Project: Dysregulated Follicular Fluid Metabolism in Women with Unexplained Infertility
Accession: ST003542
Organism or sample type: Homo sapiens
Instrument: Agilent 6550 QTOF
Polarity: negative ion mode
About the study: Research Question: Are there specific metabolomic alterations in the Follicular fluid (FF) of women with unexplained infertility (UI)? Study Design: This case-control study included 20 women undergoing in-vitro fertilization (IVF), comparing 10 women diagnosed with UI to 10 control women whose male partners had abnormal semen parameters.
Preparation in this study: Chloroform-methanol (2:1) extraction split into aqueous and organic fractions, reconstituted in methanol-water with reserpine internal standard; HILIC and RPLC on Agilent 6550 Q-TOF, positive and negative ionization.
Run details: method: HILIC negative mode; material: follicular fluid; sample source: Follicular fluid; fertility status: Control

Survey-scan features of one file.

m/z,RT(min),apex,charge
325.178,17.37,1.6e4,1
381.225,17.37,2.5e3,-
126.901,17.37,2.0e3,-
175.039,17.40,2.9e4,1
339.194,17.40,1.2e4,1
331.100,17.40,3.2e3,1
321.204,17.40,1.9e3,-
208.930,17.61,5.1e3,-
210.927,17.61,3.4e3,-
773.140,17.61,1.8e3,-
232.920,17.67,1.4e4,-
234.916,17.67,4.9e3,-
286.906,17.67,3.5e3,-
292.886,17.67,2.5e3,-
233.920,17.67,2.3e3,-
214.909,17.67,1.8e3,-
842.128,17.67,1.8e3,-
708.079,17.71,6.5e3,1
154.943,17.71,3.5e3,-
172.954,17.71,3.4e3,-
194.902,17.71,3.3e3,-
115.917,17.71,2.5e3,-
288.903,17.71,2.5e3,-
616.053,17.79,2.2e3,1
142.969,17.79,1.8e3,-
171.827,17.85,2.0e3,-
827.113,17.93,2.5e3,1
799.121,17.97,1.4e4,1
167.833,17.97,2.8e3,-
237.087,18.03,6.6e3,-
801.127,18.09,2.4e3,-
116.925,18.13,8.9e3,-
135.891,18.25,2.2e3,-
169.830,18.32,3.4e3,-
140.973,18.42,2.1e3,-
326.024,18.71,7.6e3,-
190.010,18.71,2.3e3,-
282.035,18.89,5.3e3,-
238.046,18.95,2.4e3,-
254.041,19.18,4.4e3,-
396.272,19.18,2.3e3,-
123.899,19.23,1.8e3,-
357.083,19.42,2.3e3,-
162.016,19.47,2.8e3,-
394.275,19.97,6.1e3,-
395.269,19.98,9.3e3,-
365.240,20.18,1.3e4,1
371.100,20.35,2.1e3,-
470.984,20.55,2.1e3,-
502.986,20.55,1.8e3,-
452.990,20.62,2.1e3,-
388.980,20.67,3.3e3,-
368.975,20.67,2.3e3,-
400.981,20.67,2.0e3,-
420.986,20.67,1.9e3,-
390.976,20.67,1.9e3,-
372.986,20.67,1.8e3,-
350.983,20.72,3.6e3,-
370.988,20.72,2.9e3,-
242.982,20.72,2.4e3,-
338.984,20.72,2.3e3,-
318.977,20.72,2.3e3,-
432.987,20.72,2.0e3,-
464.992,20.72,1.8e3,-
268.981,20.84,3.3e3,-
332.992,20.84,2.1e3,-
300.986,20.84,2.1e3,-
288.987,20.86,2.2e3,-
266.984,20.86,2.0e3,-
666.046,20.90,3.1e3,-
256.982,20.90,2.5e3,-
238.990,20.95,2.4e3,-
148.949,20.95,1.9e3,-
105.958,20.95,1.8e3,-
149.991,21.01,1.3e4,-
100.943,21.05,2.7e4,-
698.902,21.12,3.5e3,-
648.905,21.16,2.3e3,-
532.918,21.21,3.1e3,-
560.866,21.21,2.8e3,-
248.969,21.23,3.6e6,1
471.934,21.23,7.4e3,-
241.044,21.30,3.4e3,-
380.975,21.39,2.2e3,-
346.865,21.39,2.2e3,-
479.349,21.41,2.7e3,1
493.364,21.41,1.9e3,-
430.974,21.41,1.8e3,-
573.323,21.41,1.8e3,-
180.986,21.43,3.4e3,-
529.297,21.43,3.1e3,-
330.977,21.43,2.2e3,-
135.968,21.44,1.2e4,-
421.220,21.44,1.0e4,1
466.301,21.44,4.9e3,-
485.272,21.44,4.9e3,1
469.277,21.44,3.9e3,-
280.980,21.44,2.5e3,-
513.302,21.44,2.2e3,-
192.985,21.44,2.0e3,-
